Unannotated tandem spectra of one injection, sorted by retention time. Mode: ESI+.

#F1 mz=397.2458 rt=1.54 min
397.2462:100 380.2646:7 379.3211:3 347.2558:5 337.3119:5 304.6906:4 296.2008:6 296.1826:11 263.1286:4 207.1036:8 135.0774:5 133.0874:4 133.0655:11 59.0618:43

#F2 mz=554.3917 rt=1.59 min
554.3887:16 496.3373:100 478.3287:5 184.0717:11 104.1072:2

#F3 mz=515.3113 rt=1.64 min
515.3094:100 485.7754:3 478.3269:9 478.2644:1 475.2089:3 431.1829:4 419.1873:1 330.2087:1 329.2048:2 316.9507:1 313.2690:3 240.0946:1 162.9472:2 104.1073:6

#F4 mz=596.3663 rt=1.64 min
596.3636:100 579.2676:4 579.1644:13 549.1502:2 536.2928:2 534.2910:12 496.3375:8 480.2747:2 475.2100:3 432.2789:2 419.1851:2 317.1223:2 184.0725:30 104.1074:3

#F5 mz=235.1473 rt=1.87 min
235.1458:59 220.1254:100 219.1235:6 219.1096:5 205.1043:32 204.0952:2 190.0748:4 189.0710:4 179.1085:16 152.0604:1 117.0695:1 105.0692:2 98.9775:2 57.0745:2

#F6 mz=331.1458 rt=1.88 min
331.1444:15 314.1468:11 313.1383:12 237.1641:3 235.1476:100 223.1487:8 220.1235:63 208.1313:3 206.0855:2 205.0957:4 150.0249:4 149.0217:5 98.9854:2 91.0557:4

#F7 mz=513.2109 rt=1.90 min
513.2114:45 495.3644:1 495.3268:1 457.1487:100 453.1877:2 393.1877:2 383.2697:2 250.9756:1 186.0767:3 185.0790:2 184.0757:3

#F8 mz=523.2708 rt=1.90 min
523.2688:100 521.6876:3 505.3974:3 505.3486:32 340.2942:3 185.0767:17 184.0730:64 124.9984:3 105.1117:3 104.1082:12 59.0636:14

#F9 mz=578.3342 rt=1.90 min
578.3315:100 561.2800:6 518.2660:12 518.2469:6 491.2187:4 457.2026:25 449.1473:12 437.3219:7 300.2886:14 283.2552:3 282.2783:25 279.1535:3 104.1107:3 88.1124:10

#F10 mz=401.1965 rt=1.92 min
401.1986:100 383.2422:2 359.1965:1 359.1765:1 342.2845:1 342.2663:2 341.1898:5 341.1725:1 341.1131:1 341.0870:3 319.1933:10 281.1843:2 85.0302:7 59.0639:3

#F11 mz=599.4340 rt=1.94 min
599.4333:100 582.3489:10 526.2949:14 512.3517:19 511.3639:7 510.3665:6 470.2282:15 364.1824:6 337.2137:7 321.2355:6 319.1929:99 297.2416:8 219.1736:11 184.0687:5

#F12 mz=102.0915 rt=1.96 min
102.0927:99 84.0817:2 74.0975:1 61.0685:2 60.0837:22 60.0472:100 58.0762:1 58.0683:1 53.0045:1

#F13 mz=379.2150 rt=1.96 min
362.2204:3 362.2008:1 361.2798:3 334.2741:1 320.1989:2 319.1947:100 291.2254:1 250.0885:28 232.0782:19 221.0784:1 214.9537:2 101.1063:5 101.0684:1 100.1110:3

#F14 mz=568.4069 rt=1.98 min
568.4072:15 510.3546:100 492.3443:7 184.0732:11 104.1068:2

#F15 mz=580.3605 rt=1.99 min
580.3581:100 522.3569:10 439.3076:2 302.3081:1 302.1447:7 301.1398:8 284.2950:1 184.0725:23 124.9982:1

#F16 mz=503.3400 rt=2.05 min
503.3331:100 486.3479:1 447.1954:14 416.2623:1 415.2177:1 369.1898:2 313.1154:5 283.1107:1 257.0575:2 227.0531:1 227.0388:2 171.1183:1 133.0649:2 119.0900:1

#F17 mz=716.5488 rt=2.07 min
716.5488:100 699.5239:1 698.4324:1 656.3079:1 503.3046:13 459.2858:1 415.2469:1 265.1668:1 221.1366:1 184.0717:1 177.1135:2 133.0848:3 89.0600:1

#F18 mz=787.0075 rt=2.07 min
787.0065:35 533.3460:3 533.3271:2 532.3347:100 511.3822:2 511.3385:3 510.3565:9 492.3474:1 473.2641:17 184.0761:2 104.1063:2

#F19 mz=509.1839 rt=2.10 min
509.1852:100 492.2283:4 453.1223:24 436.1640:2 435.1657:3 397.0572:6 380.0986:3 379.1044:2 379.0852:2 335.1741:2 321.0281:3 279.1147:2 241.0614:2 223.0527:7

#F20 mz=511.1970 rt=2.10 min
511.1975:100 493.3470:46 492.3447:3 455.1362:36 434.2778:3 328.2924:5 185.0756:28 184.0732:94 166.0642:2 125.0002:6 105.1111:5 104.1074:20 86.0973:4

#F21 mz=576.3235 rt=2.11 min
576.3235:100 531.2699:20 433.1469:1 411.1761:2 397.1998:3 307.1227:1 263.1279:3 235.1488:1 133.0644:1 119.0854:7 88.1133:18

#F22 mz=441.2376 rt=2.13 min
441.2422:100 424.3870:1 424.3626:7 423.3648:2 423.3183:1 423.2880:3 381.1993:1 367.2166:1 367.1963:2 265.1410:1 242.1546:5 241.1560:8 240.1536:4 59.0629:2

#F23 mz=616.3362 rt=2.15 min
616.3437:100 599.2963:2 598.3490:1 557.1627:20 531.2768:3 498.1374:1 475.3347:6 86.0967:2 86.0724:19

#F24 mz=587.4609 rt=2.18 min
587.4665:100 569.3317:21 531.1506:7 531.1190:73 425.2581:12 309.2052:8 309.1424:10 301.1377:53 101.1090:6 99.0967:26 59.0652:25

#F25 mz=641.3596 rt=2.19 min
641.3510:100 605.3694:8 581.4450:5 581.4042:2 581.3191:2 581.2391:5 464.3566:8 385.1854:1 363.2481:2 301.2106:2 301.1435:5 153.1383:5 119.0900:1 111.0929:44

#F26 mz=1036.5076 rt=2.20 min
1036.5101:59 548.3002:45 531.2731:100 506.3561:1 489.2163:2 411.1841:3 397.2026:6 133.0659:1 119.0860:3

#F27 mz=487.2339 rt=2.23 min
487.2342:100 485.7068:1 446.1138:1 444.2539:3 443.2537:1 431.1782:1 427.2452:1 427.2108:1 281.0693:13 235.1087:18 217.0987:9 197.0079:1 151.0509:2 149.0332:1

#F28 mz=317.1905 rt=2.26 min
317.1858:100 300.2934:2 300.2618:17 300.1519:7 299.1869:33 282.2949:6 282.2546:3 259.2936:4 257.2425:16 256.9604:12 255.2346:1 79.0518:2 59.0610:4

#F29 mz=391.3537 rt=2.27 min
391.3482:39 373.3452:1 331.1448:1 279.1563:9 261.1516:4 167.0344:19 149.0227:100 121.0268:3 113.1296:2 71.0868:4 59.0633:13 57.0781:1 57.0709:1

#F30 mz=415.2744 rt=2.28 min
415.2798:11 355.2167:26 313.2082:5 296.1993:2 295.1940:100 295.1189:1 135.0814:1 119.0857:4

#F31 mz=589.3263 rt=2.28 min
589.3251:100 587.4360:1 311.2565:2 59.0626:11

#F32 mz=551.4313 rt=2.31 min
551.4263:100 534.2953:76 491.2855:3 414.1860:7 413.1811:4 313.1974:8 295.1939:73 238.1667:7 185.0778:4 184.0746:9 135.0765:4 133.0741:4 120.0863:6 119.0856:11

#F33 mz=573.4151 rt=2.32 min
573.4175:100 538.4229:1 514.2890:1 513.2867:3 513.2125:1 513.1346:3 471.1920:1 453.1823:14 426.3460:1 301.1437:1 295.1900:3 295.1153:1 261.0397:6 59.0617:2

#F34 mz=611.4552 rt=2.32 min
611.4471:28 594.3950:4 551.4304:100 551.2266:12 524.3678:55 481.2709:2 355.2377:9 333.2702:8 333.2299:5 313.2070:3 311.2553:12 295.1940:86 184.0684:10 59.0643:4

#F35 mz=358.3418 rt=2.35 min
358.3414:97 341.2950:3 341.2548:3 341.2198:2 341.0936:49 323.3003:2 309.2516:2 305.2860:2 297.9911:2 281.2625:2 256.9609:12 228.0919:3 152.0589:2 59.0626:100

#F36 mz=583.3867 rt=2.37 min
583.3901:90 525.3741:100 524.3712:14 507.3591:6 506.3563:1 479.2307:1 301.1398:2 219.1739:53 185.0761:2 184.0740:8 163.1115:2 104.1073:2

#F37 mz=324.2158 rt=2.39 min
324.2195:100 307.2671:6 307.1693:8 279.1686:17 279.1511:26 223.1319:2 205.0826:16 149.0206:41 139.0748:5 113.0649:3 88.1143:3

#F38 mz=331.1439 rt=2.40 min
331.1436:100 314.2722:9 314.1480:20 313.2497:6 282.2478:10 251.1427:13 236.1194:8 235.1477:68 225.0649:8 220.1247:78 205.0951:11 150.0257:6 149.0198:12 91.0533:7

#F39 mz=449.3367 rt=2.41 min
449.3372:100 361.2700:6 171.1500:2 88.1103:2 59.0636:36

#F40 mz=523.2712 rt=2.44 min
523.2700:100 506.3536:3 505.3305:2 463.3033:2 463.2410:1 463.2146:7 459.2116:4 421.2132:2 403.2114:19 331.1415:2 327.1928:3 211.0973:2 184.0731:4 59.0615:9

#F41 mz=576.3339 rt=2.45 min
576.3320:100 546.3465:9 531.2884:9 531.2698:12 516.1920:6 411.1700:5 397.1998:5 281.1584:10 280.1604:25 279.1636:9 206.0870:9 150.0248:7 149.0212:6 119.0872:7

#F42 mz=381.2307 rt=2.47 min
381.2336:16 363.3221:2 349.3071:1 339.2341:1 339.2202:1 322.2124:7 321.2101:100 279.1526:3 103.1302:2 102.1274:3

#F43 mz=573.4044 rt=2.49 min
556.4228:17 537.1166:17 515.3392:64 514.2958:100 497.3400:6 426.3369:5 385.2849:94 295.1149:8 146.9833:9 104.1050:5 71.0581:4 59.0619:64

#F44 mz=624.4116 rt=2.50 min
624.4067:100 564.1938:1 562.3195:6 526.3698:3 526.2949:4 524.3660:6 520.2770:3 504.3107:4 328.0768:2 279.1616:1 262.0817:1 184.0722:2 104.1085:2 59.0627:12

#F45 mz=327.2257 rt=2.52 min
327.2274:100 310.2740:6 310.2324:2 309.2934:3 309.2601:3 251.0489:6 250.9931:3 233.0363:4 228.0864:2 215.0304:4 174.9917:5 152.0626:6 98.9851:7 62.0643:4

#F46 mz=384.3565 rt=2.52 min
367.3294:56 367.3091:22 367.2776:5 366.3410:14 352.3102:5 349.3095:73 331.3067:4 325.2117:7 302.1574:6 302.1490:14 302.1295:9 288.9249:6 93.0680:5 59.0637:100

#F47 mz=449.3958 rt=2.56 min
432.3139:14 431.3436:7 389.3300:9 337.0213:16 277.0525:7 183.0993:3 59.0634:100 55.0594:2

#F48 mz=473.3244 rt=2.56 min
473.3223:100 456.3871:1 420.3395:1 413.3229:1 413.2688:6 406.3440:2 353.2603:1 315.2324:3 281.0517:1 59.0627:12

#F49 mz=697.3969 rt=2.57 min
638.3069:2 637.3032:100 581.2413:25 525.1790:5 393.0878:1 59.0628:2

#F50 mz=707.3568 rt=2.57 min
707.3573:100 686.7457:1 677.2499:1 659.2907:1 647.3041:3 647.1855:1 647.1425:1 637.3077:2 637.2724:1 581.2380:1 377.1302:1 184.0687:1 71.0618:17

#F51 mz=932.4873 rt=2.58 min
932.4854:15 654.3297:48 637.3035:100 581.2399:9 525.1823:1 279.1587:2

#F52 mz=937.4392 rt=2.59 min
937.4371:100 659.2839:93 638.3021:1 637.3039:2 583.3806:1 301.1398:40

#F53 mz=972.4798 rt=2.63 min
972.4797:33 654.3302:38 638.3085:3 637.3043:100 581.2422:12 525.1807:1

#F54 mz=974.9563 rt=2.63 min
974.9586:90 966.4527:4 660.2971:1 659.2866:73 656.3411:2 655.3279:2 654.3283:21 640.3130:3 639.3087:7 638.3062:7 637.3037:100 582.2411:1 581.2432:13 525.1770:1

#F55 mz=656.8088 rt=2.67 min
656.8060:37 654.3330:14 648.2975:4 640.3126:4 639.3112:100 638.3118:3 637.3055:97 583.2482:34 582.2472:9 581.2431:31 527.1866:7 526.1829:4 525.1790:7 393.0848:2

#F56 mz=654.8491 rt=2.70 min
638.3101:27 637.3054:100 582.2451:8 581.2428:45 526.1883:1 525.1796:12 469.1168:2 393.0860:4 337.0228:4

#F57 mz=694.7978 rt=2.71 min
686.2885:4 677.5166:3 677.4924:1 659.2838:4 656.2759:2 644.3873:3 637.3171:6 581.2622:2 579.5308:100 577.6857:1 503.3604:2 407.2548:4 253.2512:2 59.0634:5

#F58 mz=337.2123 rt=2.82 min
337.2101:59 305.2442:1 279.0929:3 59.0626:100

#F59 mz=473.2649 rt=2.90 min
473.2637:100 456.2872:1 456.2119:1 438.3690:1 415.2762:1 413.2655:2 413.2164:1 372.3157:1 340.2779:1 301.1425:2 224.1819:1 128.9528:1 88.1086:1 59.0625:14

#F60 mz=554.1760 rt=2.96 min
554.1759:29 537.4332:2 537.1494:12 519.1380:5 445.1251:3 420.1833:4 419.1801:2 371.1003:100 355.0695:58 297.0807:4 281.0487:18 266.9993:15 223.0626:21 207.0314:6

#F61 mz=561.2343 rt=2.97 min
561.2352:100 559.3459:2 517.0012:1 502.2870:1 501.2811:2 500.9737:1 487.1062:1 474.3121:1 283.2204:1 239.1700:1 59.0597:1

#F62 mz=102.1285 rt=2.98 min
102.1277:97 84.0806:2 74.0973:2 61.0675:2 60.0825:19 60.0467:100 59.8996:2 58.0680:1 57.0733:2 53.0059:1

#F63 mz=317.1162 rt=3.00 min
317.1115:100 282.2503:17 256.9619:15 222.1124:1 212.9730:2 156.0703:1 128.9472:2 102.0930:3 59.0623:2

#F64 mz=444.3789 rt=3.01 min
444.3730:100 427.3706:28 427.3275:3 426.3415:8 409.3730:12 395.3371:6 395.3072:14 363.3354:5 363.3139:5 307.2839:3 177.1585:2 163.1453:2 88.1125:7 59.0623:25

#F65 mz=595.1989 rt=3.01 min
595.1982:100 535.3157:4 535.1904:11 317.1113:39 59.0623:21

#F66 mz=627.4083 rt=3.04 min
627.4145:82 625.5248:1 610.3735:4 567.2549:4 349.3169:2 349.2679:1 301.1477:3 301.1240:1 219.1731:100 175.1405:1 97.0755:1 59.0634:2

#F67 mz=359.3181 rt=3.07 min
342.3051:33 342.0959:99 341.3001:57 341.2840:10 341.0906:16 310.2990:9 310.2820:8 301.1456:100 299.1577:7 292.2705:11 257.9775:8 256.9641:16 209.1979:7 88.1092:9

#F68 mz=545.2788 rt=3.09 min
545.2776:67 485.2299:5 482.1914:3 441.2139:2 435.1681:100 425.1920:2 417.1518:2 379.1093:12 267.1207:3 229.0007:28 184.0676:3 183.0375:10 119.0837:2 59.0618:4

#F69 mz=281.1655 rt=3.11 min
281.1648:31 207.0916:23 206.0893:11 205.0862:5 151.0271:100 150.0252:74 149.0224:55 123.0335:2 122.0317:2 121.0290:2 84.0840:1

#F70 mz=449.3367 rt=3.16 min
449.3396:100 432.2643:2 414.3267:1 408.3354:1 408.3069:1 408.2185:1 407.2666:3 389.2548:16 367.2822:49 348.2717:1 315.2269:4 307.2454:4 104.9931:3 59.0617:25

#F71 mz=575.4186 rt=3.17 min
575.4185:100 517.3696:7 499.3554:7 499.3350:1 471.2588:1 387.3055:16 310.2689:1 280.1615:9 279.1584:11 206.0862:3 205.0837:6 150.0316:1 149.0212:7 59.0620:7

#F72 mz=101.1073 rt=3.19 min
101.1092:100 82.9992:6 60.0492:25 59.0628:62 55.0603:2

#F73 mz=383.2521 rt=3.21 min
383.2534:83 365.3310:1 341.2351:4 324.2357:1 324.2248:1 323.2250:100 322.2023:2 301.1378:5

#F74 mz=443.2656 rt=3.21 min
443.2643:65 401.2734:2 383.2472:27 341.2444:3 327.2212:1 324.2241:2 323.2253:100 322.2068:2 309.2090:54 308.2319:1

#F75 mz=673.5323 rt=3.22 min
673.5348:99 631.5250:1 613.4991:5 389.2640:6 367.2811:18 329.2430:100 328.1995:2 315.2338:2

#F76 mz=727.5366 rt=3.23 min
727.5361:14 668.5313:1 667.5201:100 607.5007:7 443.2704:20 383.2496:5 323.2257:5 309.2101:10

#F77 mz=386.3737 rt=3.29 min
386.3792:100 369.3549:6 369.3278:4 369.1135:4 368.3217:3 351.3579:4 351.3305:5 351.2787:3 327.0676:7 325.3221:4 228.2026:6 151.1489:3 81.0715:3 59.0626:62

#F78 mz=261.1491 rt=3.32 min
244.1192:30 201.0575:26 177.0020:15 160.0370:56 159.9983:21 159.0301:39 158.9993:49 141.0044:18 140.0068:15 140.0014:20 134.1068:13 107.0848:24 99.9786:18 98.9753:100

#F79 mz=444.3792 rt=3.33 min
444.3802:100 427.3837:4 427.3589:7 395.3688:3 395.3170:4 391.3653:2 384.2513:4 377.3502:2 363.2892:4 324.2293:11 323.2286:5 321.2792:2 185.1142:2 59.0630:33

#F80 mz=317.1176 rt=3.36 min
317.1161:100 300.2595:6 299.1824:2 273.1475:2 256.9610:9 233.1952:9 216.1073:2 196.9159:1 190.9156:1 107.0696:2 57.0734:2

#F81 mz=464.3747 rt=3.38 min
446.4059:3 446.3826:2 446.3642:8 429.0757:18 423.3383:6 391.2859:2 343.0200:3 223.0750:3 223.0653:6 207.0265:7 171.1337:6 149.0269:8 123.1136:5 74.0974:100

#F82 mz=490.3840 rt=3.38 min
490.3824:91 473.3515:8 455.3879:3 455.3378:100 453.8937:2 429.9912:1 331.2921:1 313.2721:31 217.1132:3 217.0996:2 143.0874:2 111.0451:5 100.1123:20 88.1155:2

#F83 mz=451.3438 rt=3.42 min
451.3463:100 410.3534:2 393.3107:3 392.2771:5 391.2852:5 391.2519:2 389.2499:2 350.2596:3 350.2370:6 173.0783:4 88.1066:3 60.0809:2 60.0668:9 59.0628:19

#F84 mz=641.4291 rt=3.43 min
641.4271:100 363.3105:3 363.2857:2 363.2516:12 301.1427:11 301.1328:2 219.1743:69 111.0913:2 59.0618:2

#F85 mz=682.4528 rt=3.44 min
673.9738:45 665.4391:56 665.3511:60 665.3295:100 665.2966:17 637.3207:35 531.2834:64 531.2586:25 411.1814:24 397.1956:47 307.1158:21 237.1688:26 133.0614:39 119.0879:24

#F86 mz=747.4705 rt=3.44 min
747.4757:91 730.4338:27 674.3735:38 618.3561:6 618.3152:100 600.3160:12 562.2515:36 544.2366:8 506.1919:29 438.2032:12 400.1470:12 382.1370:8 276.0986:15 163.1117:7

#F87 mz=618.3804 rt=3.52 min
618.3765:100 531.2802:1 506.1913:2 441.3249:1 359.1735:1 88.1127:13

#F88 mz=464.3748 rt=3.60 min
464.3794:100 447.3091:2 447.2864:5 447.2566:3 447.1006:2 446.4137:1 429.3523:1 429.0862:1 391.2862:3 341.0143:3 171.1408:1 124.9995:3 88.1114:1 74.0972:31

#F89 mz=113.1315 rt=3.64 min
71.9397:100 58.0695:18

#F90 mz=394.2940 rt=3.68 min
394.2989:100 377.3377:5 377.3171:7 282.1576:3 195.1142:4 169.0388:7 168.0296:2 167.0258:3 152.0317:11 151.0274:33 150.0240:18 149.0226:14 116.1409:3 71.0834:3

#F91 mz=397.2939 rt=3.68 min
397.2923:100 379.3487:3 379.3014:8 365.2958:5 337.2438:10 336.8974:2 323.2334:2 296.1962:1 285.1656:16 173.0409:12 155.0284:10 119.0263:7 88.1127:2 59.0643:3

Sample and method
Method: positive mode
Run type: pooled QC
Study: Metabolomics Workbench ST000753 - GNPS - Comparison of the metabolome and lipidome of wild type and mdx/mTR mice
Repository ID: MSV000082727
